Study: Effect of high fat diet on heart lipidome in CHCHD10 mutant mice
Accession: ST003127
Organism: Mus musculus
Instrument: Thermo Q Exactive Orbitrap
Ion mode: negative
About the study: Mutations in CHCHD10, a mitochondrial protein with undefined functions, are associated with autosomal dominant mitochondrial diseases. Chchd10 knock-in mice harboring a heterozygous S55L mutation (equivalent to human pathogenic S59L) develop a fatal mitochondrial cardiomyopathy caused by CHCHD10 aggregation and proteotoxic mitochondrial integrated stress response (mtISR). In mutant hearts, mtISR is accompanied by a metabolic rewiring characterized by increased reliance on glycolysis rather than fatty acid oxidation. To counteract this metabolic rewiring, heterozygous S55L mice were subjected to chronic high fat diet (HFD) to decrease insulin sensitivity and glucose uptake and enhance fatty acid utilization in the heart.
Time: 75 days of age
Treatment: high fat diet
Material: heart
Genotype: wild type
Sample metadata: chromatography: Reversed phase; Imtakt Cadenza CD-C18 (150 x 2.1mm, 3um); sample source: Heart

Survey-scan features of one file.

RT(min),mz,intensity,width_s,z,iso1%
15.77,784.5485,6.9e4,9,-,-
15.77,882.4673,6.7e4,7,-,-
15.77,1548.0050,6.7e4,8,1,102
15.79,902.5918,7.1e5,12,1,65
15.79,838.5193,3.0e5,10,1,42
15.79,820.4682,1.6e5,10,-,-
15.79,908.4387,1.4e5,12,1,76
15.79,297.1527,1.4e5,55,-,-
15.79,1544.0696,1.1e5,6,1,70
15.79,1552.0415,9.4e4,6,1,54
15.79,950.5850,8.2e4,10,1,73
15.79,859.4862,7.8e4,14,-,-
15.79,853.4662,7.6e4,13,-,-
15.79,688.4578,7.1e4,6,1,46
15.79,855.4675,6.9e4,8,-,-
15.81,231.9315,3.4e5,95,-,-
15.81,1585.1170,1.4e5,7,1,74
15.81,873.4993,1.3e5,10,1,54
15.81,864.5760,8.2e4,8,1,65
15.81,751.5291,7.8e4,6,-,-
15.83,795.5581,1.5e5,8,1,52
15.83,1011.5751,1.1e5,17,-,-
15.83,851.5200,1.0e5,8,1,49
15.83,1029.5374,7.5e4,7,-,-
15.85,866.5472,2.5e5,9,-,-
15.85,1012.5476,2.2e5,7,1,46
15.85,961.5497,1.7e5,7,1,47
15.85,928.5451,1.4e5,8,1,65
15.85,1022.5077,8.6e4,5,1,83
15.85,221.1541,7.7e4,22,-,-
15.85,924.4982,6.6e4,8,-,-
15.87,893.5665,6.5e5,9,1,49
15.87,890.5546,4.4e5,12,1,52
15.87,856.5099,3.6e5,7,1,44
15.87,834.5293,3.3e5,12,1,48
15.87,1466.9710,1.3e5,118,-,-
15.87,559.4728,1.1e5,26,-,-
15.87,960.5384,1.1e5,10,-,-
15.87,740.5239,1.0e5,12,-,-
15.88,879.5854,6.0e5,10,1,21
15.88,778.5688,3.0e5,8,1,41
15.88,806.5353,2.4e5,13,-,-
15.88,1221.7460,2.0e5,9,1,55
15.88,820.5508,2.0e5,8,-,-
15.88,1568.0658,1.6e5,5,1,94
15.88,1581.0873,1.4e5,8,-,-
15.88,810.5283,1.2e5,17,-,-
15.88,1006.5328,1.1e5,7,-,-
15.88,732.5630,7.9e4,6,-,-
15.88,822.5656,6.6e4,5,-,-
15.90,869.5556,5.0e5,24,1,25
15.90,986.5354,3.5e5,8,1,59
15.90,736.4923,3.0e5,15,-,-
15.90,1594.0850,1.7e5,9,1,92
15.90,908.5185,1.5e5,6,-,-
15.90,924.5601,1.4e5,6,-,-
15.90,766.5393,1.3e5,6,-,-
15.90,917.5752,1.1e5,10,-,-
15.92,293.1757,3.4e5,109,-,-
15.92,1559.1015,3.0e5,6,1,83
15.92,691.0008,2.0e5,107,-,-
15.92,936.5380,1.7e5,7,-,-
15.92,999.4978,1.6e5,5,1,98
15.94,797.5344,3.2e5,12,1,50
15.94,1055.5409,3.0e5,23,1,62
15.94,1038.4955,1.1e5,3,-,-
15.98,980.5163,5.1e5,22,-,-
15.98,1205.7517,3.6e5,17,1,71
15.98,1002.5486,1.6e5,25,-,-
16.00,847.5334,2.7e5,10,-,-
16.00,916.5704,2.5e5,10,-,-
16.02,212.6423,7.5e5,15,-,-
16.02,212.8931,3.3e5,15,-,-
16.02,998.4911,3.1e5,15,-,-
16.02,834.5650,2.2e5,16,1,75
16.04,849.9050,3.8e5,13,1,56
16.04,559.4717,1.0e5,8,-,-
16.06,902.5310,5.1e5,22,1,53
16.06,934.5229,4.1e5,23,-,-
16.06,212.5194,2.2e5,13,-,-
16.08,996.4897,4.6e5,20,1,78
16.08,981.5219,2.7e5,20,-,-
16.08,694.9947,2.7e5,6,-,-
16.08,760.4921,2.6e5,16,-,-
16.08,761.4944,2.3e5,5,-,-
16.11,894.5475,4.4e5,15,1,63
16.11,808.5368,2.3e5,14,1,59
16.11,870.5604,1.6e5,5,-,-
16.11,212.7680,1.2e5,18,-,-
16.13,812.5238,5.4e5,16,1,53
16.13,851.4953,3.0e5,5,-,-
16.13,1041.4871,1.5e5,12,-,-
16.13,991.6386,1.3e5,13,-,-
16.13,733.5033,1.3e5,11,-,-
16.15,814.5610,5.5e5,14,-,-
16.15,999.4963,1.2e5,5,-,-
16.17,866.5461,3.4e5,12,-,-
16.17,774.5375,3.3e5,10,-,-
16.17,859.5335,3.0e5,14,-,-
16.17,1570.0793,1.5e5,8,1,72
16.17,807.4982,1.4e5,9,-,-
16.19,893.5663,6.0e5,13,-,-
16.19,1544.0690,3.6e5,9,1,84
16.19,1037.4954,1.4e5,20,-,-
16.19,890.5558,1.3e5,5,-,-
16.19,1572.1117,1.3e5,6,-,-
16.19,1221.7448,9.1e4,8,-,-
16.19,294.1786,9.0e4,12,-,-
16.19,1566.9639,8.4e4,20,-,-
16.21,1007.5348,7.3e4,8,-,-
16.23,793.5561,7.4e4,9,-,-
16.23,798.5380,6.9e4,5,-,-
16.23,1009.4718,6.4e4,9,-,-
16.23,1022.5086,6.3e4,10,-,-
16.25,977.5384,4.1e5,13,1,77
16.25,694.4818,3.4e5,10,-,-
16.25,961.5498,1.6e5,9,1,38
16.25,823.4852,6.9e4,10,-,-
16.27,838.5004,5.8e5,9,1,44
16.27,935.5330,3.6e5,31,1,45
16.27,986.5353,3.3e5,15,1,56
16.27,806.4960,2.9e5,12,-,-
16.27,921.5665,2.6e5,17,1,37
16.27,1576.0744,2.3e5,12,1,95
16.27,855.4918,1.7e5,9,-,-
16.27,822.5664,1.4e5,13,-,-
16.27,1012.5488,1.3e5,8,1,66
16.27,908.5200,1.1e5,14,-,-
16.27,928.5459,1.0e5,14,-,-
16.27,845.5529,8.1e4,10,-,-
16.27,690.0049,7.7e4,16,-,-
16.27,916.4447,7.3e4,6,-,-
16.27,854.4819,6.2e4,5,-,-
16.29,906.4863,9.4e4,6,-,-
16.29,1207.7587,9.1e4,9,-,-
16.29,900.4710,8.9e4,5,-,-
16.29,994.5254,8.2e4,7,-,-
16.29,1038.4992,8.1e4,9,1,68
16.29,1003.5219,7.6e4,8,-,-
16.29,776.5221,7.1e4,8,-,-
16.29,473.2821,6.9e4,10,-,-
16.29,564.4972,6.9e4,8,-,-
16.31,839.5436,2.9e5,10,-,-
16.31,836.5813,1.5e5,10,1,67
16.31,801.5482,1.2e5,14,-,-
16.31,695.4866,1.0e5,9,-,-
16.31,970.5186,7.0e4,6,-,-
16.31,346.0554,6.2e4,5,-,-
16.33,712.4930,1.3e5,8,-,-
16.33,767.5188,1.2e5,9,-,-
16.33,784.5150,9.5e4,8,-,-
16.33,221.1543,8.1e4,13,-,-
16.33,650.9491,7.4e4,10,-,-
16.33,907.6203,7.0e4,6,-,-
16.33,928.6066,6.9e4,8,-,-
16.35,818.5172,2.3e5,10,1,55
16.35,1473.0788,1.4e5,7,1,116
16.35,1579.1437,1.2e5,8,1,97
16.36,1454.0995,1.3e5,5,1,55
16.36,762.5732,9.8e4,6,-,-
16.36,1453.0900,8.7e4,6,-,-
16.38,737.5373,6.6e5,10,1,43
16.38,1553.1264,5.4e5,9,1,85
16.38,892.4881,3.4e5,9,-,-
16.38,893.4946,3.3e5,8,1,39
16.38,832.5439,2.9e5,10,1,49
16.38,814.5352,2.1e5,8,-,-
16.38,675.5202,1.7e5,8,1,24
16.38,906.6158,1.3e5,10,-,-
16.38,951.5275,1.0e5,3,-,-
16.38,732.4979,9.8e4,8,-,-
16.38,899.5145,9.4e4,6,-,-
16.38,900.5296,9.0e4,7,1,76
16.38,1570.1143,7.9e4,5,1,107
16.38,785.5175,6.2e4,7,-,-
16.40,778.5449,5.7e5,25,1,41
16.40,883.5392,4.4e5,10,1,54
16.40,799.5369,2.8e5,10,-,-
16.40,877.5266,2.5e5,9,-,-
16.40,691.0007,2.4e5,28,-,-
16.40,692.0003,2.4e5,37,-,-
16.40,1518.1186,2.0e5,7,1,81
16.40,831.5274,1.9e5,9,-,-
16.40,805.5288,1.7e5,7,1,83
16.40,1467.1204,1.5e5,6,-,-
16.40,717.5057,1.0e5,6,-,-
16.40,559.4727,1.0e5,17,-,-
16.40,690.5047,1.0e5,7,-,-
16.40,970.5786,8.1e4,9,-,-
16.42,720.4973,1.5e5,12,1,46
16.42,782.5347,1.1e5,7,-,-
16.42,236.1049,1.0e5,23,-,-
16.42,896.5013,7.3e4,7,-,-
16.44,1559.0733,2.4e5,7,1,124
16.44,1466.9704,1.5e5,28,-,-
16.44,1266.9834,1.1e5,17,-,-
16.44,326.1873,8.3e4,27,-,-
16.46,809.5184,4.4e5,10,1,73
16.46,924.4976,3.3e5,8,1,57
16.46,872.4852,2.0e5,8,1,49
16.46,716.5028,1.9e5,9,-,-
16.46,297.1525,1.3e5,9,-,-
16.46,932.5041,1.1e5,6,-,-
16.46,975.4559,1.1e5,6,-,-
16.48,918.4797,3.2e5,9,-,-
16.48,311.1684,3.0e5,28,-,-
16.48,902.5196,2.9e5,8,1,49
16.48,919.5045,2.4e5,8,-,-
16.48,1485.2033,1.2e5,5,-,-
16.48,208.7601,9.3e4,6,-,-
16.50,979.4519,6.8e5,10,1,65
16.50,208.6347,3.7e5,8,-,-
16.50,860.5444,2.6e5,14,-,-
16.50,934.4561,2.3e5,9,1,59
16.50,208.8855,1.6e5,8,-,-
16.50,799.6283,1.5e5,10,-,-
16.50,796.5502,1.2e5,5,-,-
16.50,265.1474,6.3e4,8,-,-
16.52,1529.1278,5.8e5,7,1,98
16.52,1572.1690,3.6e5,6,1,91
16.52,873.5480,1.8e5,7,-,-
16.52,1567.0733,1.5e5,5,-,-
16.54,892.5704,3.8e5,7,-,-
16.54,722.6149,3.7e5,7,-,-
16.54,845.5562,2.6e5,11,-,-
16.54,207.6351,1.8e5,8,-,-
16.54,810.5659,1.3e5,10,-,-
16.56,1031.5379,2.8e5,7,-,-
16.56,1558.1049,2.6e5,8,-,-
16.56,850.6260,2.4e5,7,1,63
16.56,878.5272,2.2e5,10,-,-
16.56,772.6085,1.6e5,8,-,-
16.60,1564.2001,5.2e5,8,1,120
16.60,781.6308,5.1e5,13,-,-
16.60,759.5178,4.3e5,13,-,-
16.60,956.5178,3.5e5,7,1,69
16.60,910.5186,3.2e5,5,1,46
16.60,827.1999,2.9e5,8,-,-
16.60,878.5324,2.5e5,10,-,-
16.60,206.7681,2.0e5,6,-,-
16.61,206.6427,7.7e5,8,-,-
16.61,206.8936,3.3e5,9,-,-
16.61,974.4926,3.2e5,6,-,-
16.65,213.8258,2.9e5,6,-,-
16.71,864.5756,3.5e5,16,-,-
16.71,221.5153,1.9e5,10,-,-
16.71,213.1468,1.3e5,8,-,-
16.73,792.5530,7.5e5,11,1,69
16.73,732.4961,7.3e5,9,-,-
16.73,221.6408,5.6e5,11,-,-
16.73,884.8576,5.2e5,11,1,46
16.73,986.4771,3.5e5,7,-,-
16.73,217.2095,1.1e5,6,-,-
16.75,852.4913,5.7e5,8,-,-
16.77,821.5362,6.1e5,16,1,67
16.77,231.9310,5.3e5,6,-,-
16.77,1015.5118,1.6e5,8,-,-
16.77,205.0380,1.0e5,10,-,-
16.79,1193.7525,3.0e5,5,-,-
16.79,205.1476,2.6e5,7,-,-
16.81,869.5678,3.6e5,17,-,-
16.82,691.9989,3.4e5,14,-,-
16.82,761.9515,1.9e5,6,-,-
16.84,918.4819,3.4e5,7,-,-
16.86,874.5593,7.3e5,11,1,82
16.88,851.5203,3.5e5,8,-,-
16.88,789.1044,2.6e5,7,-,-
16.90,900.5746,6.1e5,8,1,39
16.90,758.5135,6.1e5,10,-,-
16.90,311.1682,4.0e5,6,-,-
16.94,772.5292,6.5e5,13,-,-
16.94,902.5529,6.1e5,13,1,40
16.94,1565.9601,3.9e5,25,-,-
16.94,846.5814,1.3e5,6,-,-
16.96,200.6424,6.9e5,10,-,-
16.96,759.5176,4.5e5,15,1,71
16.96,1584.1204,3.4e5,8,1,118
16.96,200.8933,2.5e5,10,-,-
16.98,720.4981,5.0e5,11,-,-
16.98,803.1703,2.7e5,5,-,-
16.98,200.7678,1.3e5,8,-,-
17.00,723.5090,2.2e5,7,-,-
17.02,872.5552,4.7e5,13,-,-
17.02,1537.0560,3.6e5,13,1,114
17.02,801.9708,2.7e5,5,-,-
17.02,854.5339,2.6e5,10,-,-
17.03,744.5446,5.2e5,8,-,-
17.03,774.5852,3.4e5,7,-,-
17.05,932.5198,2.6e5,9,-,-
17.05,1366.9760,2.0e5,16,-,-
17.07,818.5480,7.8e5,10,-,-
17.07,929.5367,5.1e5,9,1,42
17.07,829.4983,3.5e5,10,-,-
17.07,904.6077,3.2e5,13,-,-
17.07,821.5538,3.1e5,11,-,-
17.07,1559.0519,2.7e5,6,-,-
17.07,203.8555,1.1e5,8,-,-
17.09,878.5540,4.8e5,14,-,-
17.09,207.1465,2.6e5,10,-,-
17.09,880.5517,2.0e5,8,-,-
17.09,1511.0318,1.5e5,8,-,-
17.11,207.3974,7.7e4,11,-,-
17.13,890.5923,1.7e5,9,-,-
17.15,879.5577,2.8e5,14,-,-
17.15,958.5327,1.6e5,14,-,-
17.15,846.4349,1.3e5,6,-,-
17.15,1015.5102,1.2e5,9,-,-
17.17,822.5662,2.4e5,8,-,-
17.17,1466.9706,1.8e5,32,-,-
17.17,233.1543,1.2e5,17,-,-
17.17,827.9456,1.1e5,9,-,-
17.19,815.5053,7.8e5,14,1,44
17.19,831.5003,1.6e5,10,-,-
17.19,954.5411,1.5e5,14,-,-
17.19,892.5690,1.3e5,6,-,-
17.19,740.5475,8.3e4,7,-,-
17.21,858.5235,3.5e5,7,1,47
17.21,873.5515,1.7e5,6,1,76
17.23,840.5759,4.6e5,11,-,-
17.23,689.4950,1.8e5,6,-,-
17.23,1487.0280,1.4e5,6,1,132
17.24,894.5468,1.5e5,22,-,-
17.26,904.5694,6.6e5,11,1,61
17.26,1522.0834,6.3e5,16,-,-
17.26,231.9314,3.3e5,10,-,-
17.26,1496.0670,3.1e5,8,1,131
17.26,801.5039,2.6e5,7,-,-
17.26,823.4855,2.0e5,8,-,-
17.26,1502.0157,1.8e5,6,-,-
17.26,689.5583,1.7e5,8,-,-
17.26,817.5713,1.2e5,7,-,-
17.26,634.8812,9.2e4,9,-,-
17.26,837.4958,6.1e4,5,-,-
17.28,722.5131,7.7e5,11,1,53
17.28,1478.0227,6.2e5,7,1,86
17.28,823.5490,3.2e5,10,-,-
17.28,1528.0370,3.0e5,15,1,82
17.28,708.4974,3.0e5,8,1,49
17.28,688.4930,2.6e5,14,-,-
17.28,747.5609,2.2e5,8,-,-
17.28,822.4702,2.1e5,5,-,-
17.28,923.5790,1.5e5,7,-,-
17.28,868.4653,1.5e5,8,-,-
17.28,219.0143,1.2e5,10,-,-
17.28,696.4974,9.3e4,13,-,-
17.30,1580.1002,1.1e5,9,-,-
17.32,918.5861,2.1e5,8,1,57
17.32,946.5797,1.1e5,7,-,-
17.34,869.5665,7.6e5,13,1,49
17.34,793.5550,7.4e5,15,1,31
17.34,1523.0880,5.1e5,16,1,58
17.34,1513.0459,2.6e5,8,1,73
17.34,1581.1062,2.3e5,13,1,145
17.34,1526.0287,1.9e5,8,-,-
17.34,1595.1088,1.8e5,6,-,-
17.34,249.9778,1.6e5,11,-,-
17.34,936.5356,1.4e5,11,-,-
17.36,1556.1014,5.7e5,23,1,96
17.36,1539.0623,4.3e5,13,1,89
17.36,1553.0486,3.4e5,8,1,82
17.36,744.5644,2.5e5,8,1,44
17.36,1552.0463,2.1e5,11,-,-
17.36,213.1468,1.5e5,9,-,-
17.38,842.5496,5.3e5,9,1,76
17.38,561.5228,4.3e5,10,1,53
17.38,827.5203,4.3e5,14,-,-
17.38,848.4855,3.0e5,10,1,66
17.38,765.0835,1.7e5,9,-,-
17.38,578.5123,1.5e5,9,-,-
17.38,201.6904,6.8e4,9,-,-
17.40,737.5830,2.8e5,8,-,-
17.40,900.4986,2.0e5,10,-,-
17.42,1517.1287,5.3e5,8,1,83
17.42,776.5221,5.2e5,14,1,70
17.42,734.5117,2.5e5,10,-,-
17.42,877.5783,2.5e5,10,-,-
17.42,894.4816,2.3e5,13,1,56
17.44,799.5515,5.3e5,11,-,-
17.44,793.6079,3.4e5,8,1,61
17.44,1598.1126,1.7e5,13,1,101
17.44,701.5572,1.5e5,7,-,-
17.44,787.5706,1.4e5,7,-,-
17.44,814.5921,1.3e5,13,-,-
17.46,848.5447,7.1e5,14,1,58
17.46,865.5914,3.0e5,11,-,-
17.47,750.5422,4.7e5,8,-,-
17.47,1576.1216,2.5e5,14,1,82
17.47,571.4697,1.8e5,8,-,-
17.47,910.4522,1.1e5,6,-,-
17.49,955.5534,5.5e5,10,1,62
17.49,554.4788,4.3e5,9,1,31
17.49,690.0044,9.6e4,13,-,-
17.51,878.5530,7.5e5,9,1,49
17.51,922.5770,3.4e5,22,1,50
17.51,1594.1408,2.6e5,8,-,-
17.51,858.5257,2.4e5,11,1,71
17.51,221.8941,1.0e5,9,-,-
17.53,1559.1149,1.2e5,16,-,-
17.53,561.4890,9.6e4,8,-,-
17.55,848.5808,3.3e5,11,-,-
